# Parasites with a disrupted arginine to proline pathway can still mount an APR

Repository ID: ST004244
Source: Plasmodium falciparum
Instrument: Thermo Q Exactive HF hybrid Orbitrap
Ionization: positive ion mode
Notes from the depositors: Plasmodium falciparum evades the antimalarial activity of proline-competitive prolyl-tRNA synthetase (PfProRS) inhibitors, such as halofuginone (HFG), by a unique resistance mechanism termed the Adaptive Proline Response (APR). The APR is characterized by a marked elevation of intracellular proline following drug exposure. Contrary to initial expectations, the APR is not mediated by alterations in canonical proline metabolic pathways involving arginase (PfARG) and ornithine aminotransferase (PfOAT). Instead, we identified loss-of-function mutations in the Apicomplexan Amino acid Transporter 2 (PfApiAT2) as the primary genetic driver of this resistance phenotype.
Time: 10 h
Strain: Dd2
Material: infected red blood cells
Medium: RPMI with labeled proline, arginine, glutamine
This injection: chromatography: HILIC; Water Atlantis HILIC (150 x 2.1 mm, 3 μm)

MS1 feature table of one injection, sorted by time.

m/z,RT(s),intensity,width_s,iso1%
138.043,304,7.8e5,6,9
647.391,304,4.5e5,4,37
172.133,305,5.4e5,4,-
158.027,305,2.1e6,4,-
216.085,305,1.1e6,6,-
288.289,306,2.6e6,6,-
141.000,306,7.3e5,8,-
616.175,306,1.7e6,10,39
669.179,306,8.1e5,8,41
467.372,306,8.8e5,4,36
639.385,306,3.3e5,3,36
141.000,307,7.6e5,3,-
100.076,307,2.6e6,2,-
172.133,307,5.8e5,3,-
483.376,307,4.7e5,4,48
74.096,308,5.0e5,6,-
250.987,308,1.5e6,5,-
227.175,308,3.8e5,6,-
269.087,308,3.3e5,6,14
494.206,309,3.8e5,3,23
466.175,309,1.5e6,3,20
449.148,309,1.1e6,3,25
250.987,310,1.7e6,1,-
74.096,310,5.8e5,3,-
268.103,310,1.0e6,1,-
158.027,311,2.1e6,2,-
197.173,312,3.8e5,16,-
268.103,312,2.3e6,2,-
165.113,312,7.4e5,6,-
102.128,313,4.9e5,7,9
158.027,313,2.3e6,3,6
216.085,313,1.2e6,24,-
141.000,314,8.2e5,25,-
118.065,314,9.5e5,16,-
100.076,314,2.9e6,1,-
250.987,315,1.9e6,4,-
195.088,315,1.1e6,12,-
100.075,316,3.0e6,6,-
250.987,316,1.9e6,1,-
165.113,316,8.7e5,4,-
300.201,316,8.3e5,7,14
505.389,316,5.9e5,4,64
283.174,316,5.6e5,6,-
265.003,316,4.8e5,18,-
195.088,318,1.1e6,3,-
165.113,318,8.3e5,2,-
250.987,319,1.5e6,1,3
195.088,319,1.1e6,1,-
165.113,319,8.5e5,2,-
153.077,320,4.0e5,23,-
74.096,320,6.8e5,13,-
125.071,320,3.5e5,24,9
171.149,320,3.2e5,103,-
186.221,321,1.0e6,5,-
102.128,321,5.4e5,19,-
195.088,322,1.1e6,2,-
182.985,322,4.4e5,1,-
172.133,322,9.5e5,24,-
296.045,322,4.2e5,14,-
195.088,325,1.1e6,2,-
527.402,325,7.1e5,3,51
651.144,325,4.0e5,17,-
165.113,325,1.0e6,7,-
186.221,325,7.8e5,4,-
158.027,326,2.1e6,3,6
195.088,326,1.1e6,3,10
74.096,326,6.8e5,9,6
195.088,329,1.1e6,3,-
165.113,329,1.0e6,6,-
153.077,329,3.7e5,13,-
194.154,329,3.3e5,12,-
186.221,330,6.2e5,2,-
158.027,330,2.1e6,3,-
143.118,330,4.1e5,3,-
118.065,331,8.3e5,3,-
195.088,331,9.7e5,1,-
158.027,331,1.9e6,3,-
100.075,332,2.9e6,2,-
143.118,332,3.9e5,2,-
165.113,332,8.5e5,2,-
776.557,333,1.8e6,3,50
152.057,333,1.0e6,1,-
774.541,333,7.7e5,3,45
549.415,333,6.1e5,3,60
100.076,333,2.7e6,2,-
143.118,333,3.7e5,1,-
118.065,334,7.2e5,1,-
780.588,334,2.3e6,3,50
778.573,334,2.1e6,3,50
174.038,334,3.4e5,1,-
172.133,335,6.7e5,2,-
100.075,335,2.5e6,1,-
748.525,335,1.3e6,3,49
165.113,335,7.1e5,4,-
790.536,335,7.8e5,4,52
143.118,335,3.9e5,2,-
153.060,335,3.8e5,2,-
74.096,335,5.0e5,3,-
726.532,335,3.6e5,3,16
100.075,336,2.5e6,1,-
